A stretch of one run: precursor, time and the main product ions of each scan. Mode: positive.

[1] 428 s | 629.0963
idx	Peak m/z	relative abundance
1	99.0752	6.77
2	137.1064	17.08
3	143.0614	6.62
4	157.1222	8.92
5	166.1259	8.15
6	175.0871	11.23
7	175.1346	17.85
8	194.1074	7.07
9	213.7833	9.39
10	232.1134	8.00
11	233.1095	10.16
12	244.1650	10.61
13	247.8296	16.77
14	251.8197	9.84
15	262.1301	8.46
16	267.1780	6.92
17	273.1852	6.62
18	329.1830	6.92
19	365.1448	8.31
20	415.2475	10.77
21	495.3537	6.46
22	629.0944	100.00

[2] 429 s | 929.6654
idx	Peak m/z	relative abundance
1	101.0922	11.51
2	117.0879	10.17
3	157.1196	11.96
4	175.1293	20.92
5	186.1203	10.91
6	215.1524	10.61
7	233.1793	11.96
8	244.1649	10.76
9	302.2063	12.11
10	389.2451	12.56
11	447.2935	14.20
12	505.3348	14.35
13	563.3741	13.90
14	621.4187	31.68
15	622.4254	10.17
16	679.4582	21.07
17	737.5056	12.71
18	738.5192	10.17
19	795.5337	13.00
20	853.5859	11.96
21	927.1813	20.47
22	929.6669	100.00

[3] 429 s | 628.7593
idx	Peak m/z	relative abundance
1	100.0823	10.24
2	108.0837	10.11
3	117.0867	18.58
4	155.0793	6.83
5	166.1250	10.87
6	175.0951	9.99
7	193.7725	7.84
8	203.0962	7.33
9	232.1128	16.19
10	233.1761	12.77
11	252.1544	6.32
12	261.1316	7.08
13	307.1052	10.11
14	319.1777	6.83
15	328.1748	14.92
16	329.1856	6.83
17	357.2004	20.10
18	358.2080	6.32
19	447.2988	8.34
20	539.2686	7.21
21	625.3019	6.45
22	628.7586	100.00

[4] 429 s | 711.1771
idx	Peak m/z	relative abundance
1	81.0258	8.29
2	87.0407	12.52
3	108.0827	29.96
4	115.0736	9.81
5	117.0894	20.98
6	137.1026	8.12
7	157.1052	13.71
8	166.1246	28.08
9	175.1326	34.52
10	186.1234	19.80
11	195.1540	12.70
12	215.1457	9.64
13	233.1784	17.26
14	291.2191	10.49
15	365.1345	100.00
16	366.1365	58.20
17	389.2484	10.66
18	447.2911	13.37
19	621.4164	15.06
20	679.4537	12.18
21	707.5791	10.66
22	708.5793	15.56

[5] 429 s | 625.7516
idx	Peak m/z	relative abundance
1	175.1313	1.23
2	245.9362	2.61
3	247.9344	1.26
4	248.9157	1.18
5	269.9323	1.40
6	287.9476	1.10
7	289.9431	2.04
8	290.9256	1.10
9	311.9460	1.11
10	331.9511	1.16
11	393.9705	2.46
12	413.9743	2.36
13	415.9753	1.39
14	455.9881	1.60
15	475.9965	2.43
16	477.9903	3.30
17	540.0036	7.90
18	541.0142	2.43
19	558.0121	3.08
20	622.0287	100.00
21	623.0319	67.63
22	624.0333	12.29

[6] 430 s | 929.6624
idx	Peak m/z	relative abundance
1	99.0758	9.97
2	157.1206	14.95
3	186.1241	10.93
4	204.1612	13.51
5	215.1420	10.61
6	233.1772	15.27
7	244.1611	14.79
8	255.1576	8.52
9	407.3007	10.93
10	447.2966	9.48
11	505.3310	16.24
12	563.3697	14.47
13	564.3819	8.20
14	621.4193	17.36
15	679.4620	19.29
16	737.5052	31.83
17	795.5306	10.29
18	796.5511	8.20
19	911.6417	12.06
20	926.6885	9.32
21	927.1920	16.56
22	929.6674	100.00

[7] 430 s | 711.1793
idx	Peak m/z	relative abundance
1	99.0810	10.36
2	108.0812	18.32
3	115.0726	13.94
4	117.0868	47.41
5	137.1065	15.93
6	166.1281	28.88
7	175.1321	46.41
8	186.1214	14.34
9	195.1450	10.36
10	204.1546	12.55
11	215.1528	17.53
12	233.1769	32.47
13	244.1663	23.51
14	273.1841	15.54
15	279.1835	13.55
16	365.1373	100.00
17	366.1418	42.82
18	367.1431	11.16
19	425.3144	11.55
20	622.4377	10.36
21	679.4505	14.34
22	707.5784	12.95

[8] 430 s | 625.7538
idx	Peak m/z	relative abundance
1	243.9399	1.39
2	245.9387	1.46
3	246.9222	1.32
4	269.9343	1.14
5	274.9297	1.07
6	289.9438	1.17
7	290.9274	1.43
8	329.9587	1.43
9	331.9540	2.11
10	351.9595	1.36
11	393.9726	2.64
12	413.9779	2.09
13	415.9720	1.08
14	455.9867	1.35
15	475.9936	2.93
16	477.9888	3.39
17	540.0055	9.48
18	541.0108	2.49
19	558.0148	2.40
20	622.0294	100.00
21	623.0309	66.70
22	624.0351	11.18

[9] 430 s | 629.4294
idx	Peak m/z	relative abundance
1	99.0751	34.85
2	108.0913	11.01
3	115.0745	14.37
4	117.0866	39.75
5	175.0865	23.54
6	175.1318	48.02
7	193.7685	12.54
8	233.1841	14.37
9	247.8243	11.32
10	305.0904	16.51
11	320.1821	15.59
12	328.1778	14.68
13	349.2538	11.93
14	358.7138	14.06
15	360.2432	11.93
16	363.8149	14.06
17	416.2439	16.51
18	487.3259	12.54
19	597.3123	18.65
20	621.4214	17.74
21	627.6019	11.62
22	629.4279	100.00

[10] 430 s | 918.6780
idx	Peak m/z	relative abundance
1	99.0771	50.98
2	101.0914	40.19
3	117.0884	100.00
4	157.1009	30.27
5	157.1202	36.33
6	175.1312	60.40
7	186.1231	63.38
8	215.1448	33.23
9	233.1751	39.75
10	244.1672	40.77
11	273.1859	57.47
12	302.2093	42.24
13	302.7105	22.90
14	331.2311	38.99
15	360.2493	23.63
16	447.2972	43.58
17	505.3369	47.56
18	563.3767	48.00
19	621.4166	40.62
20	679.4577	48.14
21	737.5019	41.21
22	853.5873	48.29

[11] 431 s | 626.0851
idx	Peak m/z	relative abundance
1	175.1322	2.02
2	213.1161	1.47
3	329.6873	1.32
4	477.9907	1.41
5	478.9871	1.14
6	540.0061	2.25
7	541.0066	1.71
8	622.0283	16.64
9	623.0318	100.00
10	624.0325	19.90

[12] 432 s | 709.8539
idx	Peak m/z	relative abundance
1	81.0278	4.32
2	108.0815	8.21
3	115.0708	6.23
4	117.0874	21.02
5	137.1052	8.00
6	157.1187	9.70
7	166.1298	5.73
8	175.1326	18.12
9	186.1226	10.26
10	195.1456	8.78
11	215.1493	8.07
12	231.1600	4.17
13	233.1734	9.48
14	244.1678	8.14
15	262.1968	6.73
16	273.1941	6.30
17	331.2287	4.95
18	365.1393	100.00
19	365.1891	4.10
20	366.1409	25.76
21	389.2547	5.59
22	679.4509	6.02

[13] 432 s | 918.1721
idx	Peak m/z	relative abundance
1	99.0762	38.16
2	117.0872	41.92
3	157.1025	46.24
4	175.1321	69.73
5	186.1231	30.44
6	233.1741	43.99
7	244.1695	37.40
8	273.1872	100.00
9	302.2061	55.08
10	331.2321	36.65
11	331.7314	28.56
12	360.2559	25.93
13	389.2540	33.84
14	447.2937	30.08
15	505.3533	20.86
16	563.3730	37.60
17	564.3805	25.76
18	621.4227	42.29
19	679.4648	45.31
20	737.4955	32.71
21	795.5502	40.60
22	853.5875	45.31

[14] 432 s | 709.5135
idx	Peak m/z	relative abundance
1	99.0765	8.36
2	101.0917	8.44
3	108.0818	12.41
4	115.0723	13.44
5	117.0894	17.66
6	137.1046	11.54
7	159.1363	6.20
8	166.1282	9.94
9	175.1326	17.10
10	186.1261	9.07
11	195.1444	9.15
12	206.1446	6.20
13	233.1740	19.09
14	279.1971	8.28
15	291.2150	9.86
16	365.1373	100.00
17	366.1401	30.79
18	367.1375	5.57
19	389.2604	5.73
20	505.3372	6.45
21	621.4235	5.41
22	679.4615	6.45

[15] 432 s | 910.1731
idx	Peak m/z	relative abundance
1	87.0378	20.83
2	99.0776	13.57
3	101.0924	29.22
4	108.0809	23.01
5	115.0726	32.10
6	117.0879	79.64
7	137.1060	24.74
8	157.1196	28.88
9	159.1363	27.05
10	166.1263	26.25
11	173.1160	13.00
12	175.1313	86.77
13	195.1486	10.93
14	204.1516	26.46
15	233.1743	100.00
16	262.1942	31.76
17	271.2022	18.41
18	291.2154	40.75
19	320.2392	17.37
20	349.2628	14.84
21	367.2711	9.89
22	465.3396	16.80

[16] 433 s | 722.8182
idx	Peak m/z	relative abundance
1	87.0404	48.80
2	115.0736	27.98
3	117.0871	32.74
4	137.1084	100.00
5	175.1310	52.98
6	224.1692	44.65
7	233.1194	27.39
8	233.1758	79.15
9	244.1664	39.89
10	261.1349	32.15
11	267.1786	46.44
12	291.2174	36.91
13	320.6756	28.56
14	325.2259	33.33
15	438.2833	26.78
16	438.7903	25.59
17	447.2952	53.56
18	502.3077	26.20
19	551.3309	36.30
20	607.3955	48.80
21	663.4679	75.00
22	664.4599	86.33

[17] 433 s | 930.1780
idx	Peak m/z	relative abundance
1	81.0283	45.30
2	99.0778	53.86
3	101.0915	35.05
4	117.0882	79.49
5	175.1276	100.00
6	235.1618	37.60
7	273.1931	44.46
8	331.2193	39.32
9	389.2476	40.18
10	445.2791	41.02
11	447.3015	53.86
12	505.3672	36.77
13	545.3680	33.33
14	563.3745	49.58
15	621.4185	47.86
16	679.4562	62.42
17	737.5023	41.02
18	795.5333	48.74
19	853.5835	57.26
20	854.5986	36.77
21	911.6196	35.05
22	920.6564	41.88

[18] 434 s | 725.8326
idx	Peak m/z	relative abundance
1	108.0807	22.42
2	115.0701	18.74
3	117.0861	19.67
4	137.1049	13.60
5	157.1197	24.82
6	175.1312	19.85
7	193.7719	23.16
8	204.1519	13.97
9	232.1082	10.66
10	233.1739	14.88
11	313.1963	9.74
12	380.2321	9.93
13	473.7780	9.74
14	496.2687	9.74
15	496.8356	10.29
16	551.3307	16.18
17	607.3937	24.82
18	608.3932	11.95
19	663.4589	22.78
20	664.4595	19.49
21	679.4628	11.76
22	725.8342	100.00

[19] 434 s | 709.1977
idx	Peak m/z	relative abundance
1	99.0774	8.73
2	108.0839	28.78
3	115.0725	8.87
4	117.0888	17.68
5	137.1045	19.19
6	166.1259	11.76
7	175.1299	7.43
8	186.1217	8.73
9	206.1383	4.40
10	215.1461	6.35
11	233.1758	9.31
12	273.1866	7.21
13	331.2258	4.83
14	365.1356	100.00
15	366.1381	16.88
16	447.2935	7.07
17	456.3163	4.33
18	483.3803	4.33
19	505.3300	5.77
20	621.4210	4.76
21	679.4704	7.36
22	707.4916	4.69

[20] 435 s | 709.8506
idx	Peak m/z	relative abundance
1	99.0768	7.71
2	108.0833	23.83
3	115.0734	5.70
4	117.0894	11.61
5	137.1049	11.24
6	157.1201	6.95
7	166.1266	21.61
8	175.1320	20.68
9	186.1217	11.13
10	195.1487	7.33
11	204.1556	6.03
12	206.1411	7.60
13	215.1498	6.62
14	224.1690	7.82
15	233.1742	14.49
16	244.1646	7.06
17	262.1931	6.08
18	317.8954	5.86
19	365.1373	100.00
20	366.1391	28.39
21	447.2950	5.81
22	505.3341	8.52

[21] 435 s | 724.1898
idx	Peak m/z	relative abundance
1	108.0798	43.12
2	117.0880	90.62
3	166.1259	43.12
4	174.0664	41.26
5	175.1376	42.50
6	193.7682	47.51
7	194.1065	25.63
8	233.1333	34.38
9	233.1704	30.00
10	261.1330	41.26
11	329.1785	30.62
12	351.7352	30.62
13	467.3089	60.01
14	467.8187	28.76
15	525.3434	45.63
16	531.8348	31.25
17	551.3348	65.62
18	607.3891	75.63
19	663.4484	100.00
20	664.4608	41.87
21	679.4602	46.88
22	724.1970	35.01

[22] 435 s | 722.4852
idx	Peak m/z	relative abundance
1	87.0400	62.99
2	99.0756	89.99
3	117.0881	100.00
4	137.1036	60.99
5	175.1317	77.00
6	193.7734	46.00
7	228.8166	56.01
8	292.3062	42.99
9	302.2161	50.00
10	329.1982	46.00
11	380.2504	58.01
12	385.2154	50.98
13	438.2887	64.01
14	447.2927	42.99
15	495.2652	77.98
16	495.3321	43.99
17	496.3323	58.01
18	505.3356	49.00
19	525.3607	62.01
20	551.3356	50.98
21	555.3626	50.98
22	663.4416	83.01

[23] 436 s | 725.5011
idx	Peak m/z	relative abundance
1	101.0939	15.11
2	108.0799	7.35
3	115.0705	13.50
4	117.0870	21.25
5	137.1045	7.49
6	157.1198	9.49
7	166.1229	7.49
8	175.1333	17.65
9	186.1207	10.56
10	195.1475	8.69
11	213.7872	10.16
12	233.1697	17.25
13	291.1670	8.83
14	291.2151	8.42
15	389.2590	7.62
16	505.3358	10.69
17	607.3828	7.75
18	663.4515	31.81
19	664.4595	9.76
20	721.6078	8.02
21	723.8459	14.17
22	725.5018	100.00

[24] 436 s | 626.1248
idx	Peak m/z	relative abundance
1	115.0721	1.41
2	137.1057	1.70
3	157.1232	1.09
4	233.1710	2.06
5	269.9361	1.29
6	475.9983	1.61
7	477.9913	1.49
8	478.9876	1.07
9	540.0044	2.42
10	541.0105	4.86
11	559.0191	1.26
12	622.0267	14.95
13	623.0317	100.00
14	624.0334	22.36

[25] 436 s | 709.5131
idx	Peak m/z	relative abundance
1	87.0400	5.42
2	108.0821	11.51
3	115.0709	5.36
4	117.0883	17.41
5	118.0948	4.68
6	137.1030	16.26
7	157.1199	6.09
8	175.1318	22.42
9	186.1224	7.70
10	195.1450	7.09
11	215.1486	8.30
12	233.1735	15.26
13	234.8384	4.82
14	235.1631	4.95
15	291.2119	5.82
16	365.1358	100.00
17	366.1393	23.83
18	389.2551	4.82
19	447.2935	7.56
20	505.3380	5.29
21	563.3708	6.02
22	621.4189	4.95

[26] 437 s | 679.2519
idx	Peak m/z	relative abundance
1	176.1345	1.11
2	184.1014	1.11
3	189.1273	1.08
4	207.1308	1.08
5	243.1029	1.78
6	283.2627	1.41
7	337.1066	57.67
8	337.1825	1.00
9	338.1089	12.81
10	339.1078	1.41
11	340.1349	1.19
12	365.1358	100.00
13	366.0139	1.23
14	366.1407	18.79
15	367.1495	2.30
16	425.8313	1.08
17	474.3347	1.15
18	652.0491	1.08
19	658.3643	1.30
20	661.5492	1.15
21	677.4432	1.26
22	677.5668	1.37

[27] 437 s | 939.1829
idx	Peak m/z	relative abundance
1	87.0400	11.88
2	101.0920	29.20
3	115.0713	30.20
4	117.0860	50.73
5	137.1057	13.61
6	157.1198	21.29
7	159.1368	24.50
8	166.1268	36.38
9	175.1320	100.00
10	206.1388	13.61
11	224.1702	12.38
12	233.1748	73.29
13	262.1959	42.82
14	289.1980	12.13
15	291.2106	28.22
16	291.7212	15.84
17	320.2285	15.10
18	329.2450	15.34
19	349.2567	35.64
20	407.2978	12.87
21	436.8245	12.13
22	599.4542	15.59

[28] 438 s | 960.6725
idx	Peak m/z	relative abundance
1	101.0893	6.01
2	186.1243	5.61
3	291.2197	4.18
4	299.0565	5.48
5	299.7305	4.44
6	390.6691	4.05
7	445.1150	4.57
8	447.2874	4.18
9	455.2488	4.18
10	476.3304	8.36
11	593.8759	4.83
12	621.4181	6.27
13	741.3326	4.57
14	795.5615	3.92
15	836.0220	4.31
16	853.5865	7.05
17	911.6225	4.44
18	912.6315	5.87
19	957.6827	8.09
20	958.1867	16.05
21	958.6892	13.32
22	960.6616	100.00

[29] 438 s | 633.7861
idx	Peak m/z	relative abundance
1	79.0592	19.19
2	108.0828	57.28
3	115.0702	26.64
4	117.0869	100.00
5	137.1042	56.64
6	157.1215	20.74
7	166.1284	15.17
8	175.1306	43.65
9	185.1162	24.46
10	195.1504	27.86
11	195.8018	35.91
12	196.1364	26.00
13	206.1378	13.62
14	224.1669	14.86
15	233.1723	43.04
16	235.1581	17.96
17	244.1638	14.55
18	253.8454	18.58
19	284.2739	14.86
20	302.7053	14.55
21	447.2898	26.64
22	505.3421	22.29

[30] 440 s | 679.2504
idx	Peak m/z	relative abundance
1	87.0403	1.28
2	112.0457	1.37
3	195.0727	1.12
4	195.1503	1.24
5	243.1067	2.40
6	255.2251	2.19
7	280.2444	1.04
8	291.7159	1.33
9	295.0689	1.24
10	317.1953	1.37
11	337.1057	55.13
12	338.1080	7.24
13	339.1106	1.90
14	359.0285	1.16
15	365.1368	100.00
16	366.1387	19.46
17	367.1470	2.44
18	369.1874	1.20
19	502.9531	1.16
20	508.3016	1.12
21	563.3801	1.24
22	641.9973	1.08

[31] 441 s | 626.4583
idx	Peak m/z	relative abundance
1	87.0400	5.28
2	99.0777	5.52
3	108.0830	8.71
4	115.0702	4.95
5	117.0880	19.80
6	137.1035	11.10
7	157.1206	2.92
8	166.1253	9.66
9	173.1169	2.23
10	175.1319	17.64
11	204.1542	2.41
12	233.1752	11.47
13	245.9341	2.81
14	247.9328	2.50
15	291.2155	3.91
16	349.2632	2.63
17	425.3175	2.87
18	541.0098	3.47
19	559.0232	2.43
20	622.0308	4.64
21	623.0326	100.00
22	624.0340	26.98

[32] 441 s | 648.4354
idx	Peak m/z	relative abundance
1	99.0755	4.70
2	108.0845	3.48
3	115.0716	3.65
4	117.0886	3.32
5	137.1003	2.43
6	166.1252	3.48
7	174.0719	2.87
8	175.1339	6.96
9	207.0065	2.10
10	233.1709	2.87
11	291.1601	2.32
12	292.2188	2.16
13	322.1983	3.87
14	337.1047	100.00
15	338.1071	20.34
16	339.1114	3.04
17	344.8884	2.43
18	349.2542	3.54
19	389.2583	2.49
20	467.3089	2.32
21	505.3315	4.03
22	648.4438	33.45

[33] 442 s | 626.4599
idx	Peak m/z	relative abundance
1	87.0402	5.20
2	99.0761	6.51
3	108.0815	9.52
4	115.0723	4.12
5	117.0882	18.35
6	118.0900	3.92
7	137.1048	6.65
8	157.1188	3.35
9	166.1248	3.12
10	175.1299	8.47
11	233.1750	7.70
12	243.9395	5.17
13	245.9379	3.75
14	246.9235	3.69
15	331.9557	3.58
16	476.9994	4.57
17	478.9895	3.52
18	541.0135	6.84
19	559.0199	3.58
20	622.0239	5.45
21	623.0309	100.00
22	624.0338	25.56

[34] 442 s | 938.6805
idx	Peak m/z	relative abundance
1	87.0400	42.07
2	99.0768	27.27
3	101.0923	26.86
4	108.0827	28.54
5	115.0712	43.77
6	117.0888	47.36
7	137.1051	27.91
8	157.1200	36.79
9	159.1355	17.33
10	166.1270	38.26
11	175.1309	100.00
12	195.1498	12.05
13	217.1787	12.68
14	233.1741	91.55
15	234.1781	30.03
16	262.1980	30.86
17	271.2010	12.05
18	291.2169	38.06
19	320.7437	23.05
20	349.2644	31.08
21	416.3052	11.84
22	425.3079	14.16

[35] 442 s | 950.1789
idx	Peak m/z	relative abundance
1	101.0937	35.35
2	115.0739	35.62
3	117.0888	42.82
4	157.1198	66.11
5	159.1374	31.32
6	186.1247	55.47
7	215.1427	82.47
8	233.1737	46.26
9	244.1662	42.24
10	273.1862	100.00
11	302.2101	57.47
12	331.2264	62.35
13	360.2489	30.74
14	389.2556	40.53
15	447.2944	44.82
16	563.3780	37.94
17	621.4191	43.97
18	679.4665	62.94
19	680.4658	45.41
20	737.5073	50.59
21	795.5448	66.94
22	853.5880	52.88

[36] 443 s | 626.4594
idx	Peak m/z	relative abundance
1	99.0761	5.34
2	101.0939	3.04
3	108.0823	12.57
4	115.0736	3.90
5	117.0874	20.96
6	118.0921	3.09
7	137.1041	10.82
8	157.1223	5.39
9	166.1252	9.47
10	175.1313	21.22
11	176.1318	4.82
12	182.9701	2.55
13	233.1737	14.36
14	245.9356	2.55
15	246.9211	2.86
16	274.9296	3.04
17	287.9482	2.98
18	541.0091	3.09
19	559.0189	2.46
20	622.0237	4.91
21	623.0312	100.00
22	624.0322	26.22

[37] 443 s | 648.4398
idx	Peak m/z	relative abundance
1	99.0766	2.12
2	115.0687	3.10
3	117.0882	4.63
4	137.1022	3.14
5	157.1226	3.14
6	175.0647	2.21
7	175.1286	3.69
8	232.1108	2.50
9	233.1799	6.54
10	286.8595	2.42
11	290.1600	1.91
12	291.2132	3.23
13	337.1045	100.00
14	338.1060	10.06
15	386.2214	1.95
16	409.2690	2.72
17	445.2611	1.99
18	447.2875	2.76
19	467.2985	2.67
20	563.3785	4.37
21	646.4821	1.91
22	648.4427	37.87

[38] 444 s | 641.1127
idx	Peak m/z	relative abundance
1	117.0870	36.67
2	157.1025	26.00
3	175.1336	25.34
4	186.1248	22.67
5	228.8149	30.66
6	247.8301	47.00
7	267.1745	41.33
8	273.1857	26.34
9	302.2104	24.33
10	331.2061	25.00
11	380.2408	22.67
12	389.2577	31.32
13	409.2698	100.00
14	409.7660	38.99
15	438.7947	31.01
16	447.2844	40.99
17	505.3311	30.32
18	505.3934	22.34
19	525.8529	32.67
20	563.3819	32.01
21	583.3974	30.66
22	621.4176	23.67

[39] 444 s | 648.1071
idx	Peak m/z	relative abundance
1	101.0941	2.37
2	108.0818	2.79
3	115.0698	4.04
4	117.0891	7.57
5	137.1060	2.41
6	157.1160	2.24
7	166.1252	3.57
8	175.1333	4.34
9	186.1218	2.58
10	193.7727	2.54
11	213.1243	2.32
12	233.1746	4.13
13	247.8278	5.37
14	262.1309	2.84
15	267.1773	2.28
16	337.0517	2.71
17	337.1042	100.00
18	338.1097	18.57
19	380.7472	2.97
20	563.3691	4.34
21	621.4211	3.05
22	648.1081	59.52

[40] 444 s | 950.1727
idx	Peak m/z	relative abundance
1	99.0756	37.26
2	101.0937	51.32
3	117.0865	67.63
4	157.1049	37.57
5	157.1154	38.23
6	175.1334	100.00
7	186.1256	53.61
8	233.1733	60.79
9	244.1667	42.48
10	273.1878	94.43
11	302.2085	62.11
12	389.2574	54.88
13	447.2951	83.98
14	505.3352	60.79
15	621.4276	51.32
16	679.4608	61.43
17	737.5048	96.39
18	738.5002	65.04
19	795.5417	65.38
20	796.5517	57.18
21	853.5845	66.65
22	911.6227	60.45

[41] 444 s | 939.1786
idx	Peak m/z	relative abundance
1	97.0612	19.04
2	99.0760	30.96
3	101.0922	50.24
4	108.0817	71.19
5	115.0698	51.90
6	117.0884	78.32
7	157.1193	23.80
8	159.1348	30.71
9	166.1246	31.91
10	175.1335	91.65
11	204.1517	63.57
12	233.1738	100.00
13	262.1967	64.06
14	291.2165	72.12
15	309.2238	22.38
16	320.2396	21.19
17	320.7437	26.44
18	349.2579	41.67
19	407.3008	24.76
20	425.3152	23.57
21	483.3474	20.72
22	541.3860	18.57

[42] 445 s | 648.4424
idx	Peak m/z	relative abundance
1	81.0266	2.64
2	87.0393	2.48
3	99.0794	1.62
4	108.0827	4.43
5	115.0716	1.88
6	117.0885	4.27
7	137.1054	3.22
8	157.1175	4.30
9	159.1375	2.29
10	167.1424	1.62
11	175.1344	5.61
12	186.1297	2.13
13	203.0931	2.01
14	213.7844	1.56
15	233.1728	2.07
16	247.8289	1.94
17	291.1701	1.50
18	337.1051	100.00
19	338.1078	10.77
20	646.6871	1.78
21	646.8004	1.82
22	648.4407	42.46

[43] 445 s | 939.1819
idx	Peak m/z	relative abundance
1	99.0771	26.88
2	101.0929	26.37
3	108.0817	38.53
4	115.0711	53.61
5	117.0881	69.34
6	137.1034	24.49
7	157.1187	23.63
8	159.1359	21.23
9	173.1158	13.53
10	175.1300	100.00
11	195.1453	20.54
12	204.1531	32.54
13	233.1713	64.40
14	262.1942	16.44
15	291.2148	53.96
16	291.7170	16.27
17	320.2380	31.35
18	349.2585	53.08
19	408.3056	13.53
20	483.3531	27.05
21	541.4067	15.58
22	581.4260	17.30

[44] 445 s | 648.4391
idx	Peak m/z	relative abundance
1	108.0832	4.75
2	115.0721	3.11
3	117.0894	5.02
4	137.1014	3.36
5	166.1230	1.99
6	175.1291	4.19
7	233.1736	1.96
8	267.1787	1.57
9	273.1881	2.13
10	291.2230	2.06
11	325.2158	1.94
12	337.1043	100.00
13	338.1086	19.02
14	339.1158	2.28
15	389.2458	2.21
16	409.2692	1.96
17	438.2883	1.94
18	438.7862	1.91
19	505.3315	1.84
20	621.4292	1.96
21	646.8006	2.33
22	648.4407	57.42

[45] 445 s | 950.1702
idx	Peak m/z	relative abundance
1	101.0926	37.33
2	115.0715	33.52
3	117.0866	86.87
4	175.1309	72.02
5	186.1232	44.90
6	215.1584	33.52
7	233.1744	31.49
8	244.1631	51.32
9	273.1883	61.52
10	302.2059	42.55
11	331.2252	46.95
12	389.2607	44.60
13	447.2930	88.33
14	505.3419	50.44
15	563.3767	72.02
16	621.4165	85.40
17	679.4597	100.00
18	680.4736	38.77
19	737.5085	40.23
20	738.5111	30.62
21	795.5469	63.28
22	853.5800	54.83

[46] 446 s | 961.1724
idx	Peak m/z	relative abundance
1	87.0383	1.26
2	157.1172	1.11
3	238.0324	1.45
4	273.1847	1.48
5	337.1033	1.19
6	355.2467	1.26
7	363.0701	1.15
8	506.3359	1.97
9	621.4069	1.23
10	733.0708	1.37
11	735.4818	1.15
12	737.5040	2.75
13	795.5389	1.23
14	796.5349	1.11
15	880.5953	1.26
16	938.4327	1.19
17	953.0206	1.37
18	958.1874	5.79
19	958.6921	8.24
20	959.1903	5.79
21	959.6417	1.78
22	961.1663	100.00

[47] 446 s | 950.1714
idx	Peak m/z	relative abundance
1	101.0941	50.93
2	115.0707	34.18
3	117.0865	82.28
4	157.1183	50.00
5	186.1230	37.65
6	244.1640	61.72
7	273.1868	85.74
8	302.2097	70.26
9	302.7128	34.18
10	351.2400	32.59
11	389.2503	53.17
12	447.2973	49.05
13	505.3528	38.60
14	563.3793	53.81
15	621.4143	59.81
16	679.4685	100.00
17	680.4732	37.96
18	737.5065	67.72
19	795.5558	45.58
20	853.5853	80.71
21	854.5800	40.19
22	911.6231	42.09

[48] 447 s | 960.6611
idx	Peak m/z	relative abundance
1	81.0256	1.12
2	87.0412	0.95
3	368.7480	1.15
4	445.9551	1.18
5	474.3569	1.08
6	505.3231	1.59
7	563.3758	1.22
8	619.3948	0.98
9	621.4187	0.98
10	622.0433	1.08
11	622.4255	1.18
12	737.5020	1.89
13	795.5005	1.05
14	893.0636	1.18
15	911.6080	1.05
16	929.2726	1.08
17	949.6650	1.15
18	953.9619	1.12
19	958.0067	1.08
20	958.1824	2.26
21	958.6923	5.58
22	960.6627	100.00

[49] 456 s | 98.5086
idx	Peak m/z	relative abundance
1	77.9956	14.47
2	86.0021	8.78
3	87.0000	100.00
4	87.9994	9.05
5	88.0179	8.27
6	90.9435	8.53
7	95.9623	4.14
8	96.0051	63.04
9	97.0032	6.72

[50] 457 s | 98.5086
idx	Peak m/z	relative abundance
1	86.0044	9.17
2	86.9995	100.00
3	87.9978	27.22
4	88.9981	7.34
5	90.9481	7.65
6	96.0048	62.70

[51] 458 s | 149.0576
idx	Peak m/z	relative abundance
1	105.0268	12.06
2	122.9658	4.71
3	130.9616	4.12
4	149.0563	100.00

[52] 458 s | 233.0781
idx	Peak m/z	relative abundance
1	113.9596	7.45
2	133.0123	9.06
3	142.9610	9.06
4	154.9847	8.74
5	164.9816	7.12
6	165.9753	9.71
7	168.9339	8.74
8	178.9602	7.77
9	178.9985	11.65
10	181.0306	9.06
11	190.9710	7.12
12	192.9784	10.36
13	201.9218	9.06
14	203.0004	8.09
15	208.0418	11.33
16	211.9305	8.42
17	215.0196	10.03
18	226.9549	12.62
19	227.9625	11.65
20	229.0339	7.77
21	229.9280	10.36
22	233.0789	100.00

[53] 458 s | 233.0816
idx	Peak m/z	relative abundance
1	74.9343	6.71
2	105.0271	6.96
3	107.9470	8.46
4	113.9634	5.47
5	127.0500	8.70
6	136.9536	7.46
7	138.0588	4.48
8	148.9943	4.97
9	157.9955	8.70
10	160.9906	10.94
11	162.1084	6.22
12	165.9166	6.71
13	181.0067	6.96
14	187.9661	5.97
15	189.0482	5.72
16	190.1153	4.73
17	197.0172	7.46
18	200.0597	5.22
19	209.0690	6.47
20	209.9548	6.47
21	215.0311	7.96
22	233.0829	100.00

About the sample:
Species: Homo sapiens
Instrument: maXis
Sample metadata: clinical group: healthy; material: skin
Project: DrugMetabolism
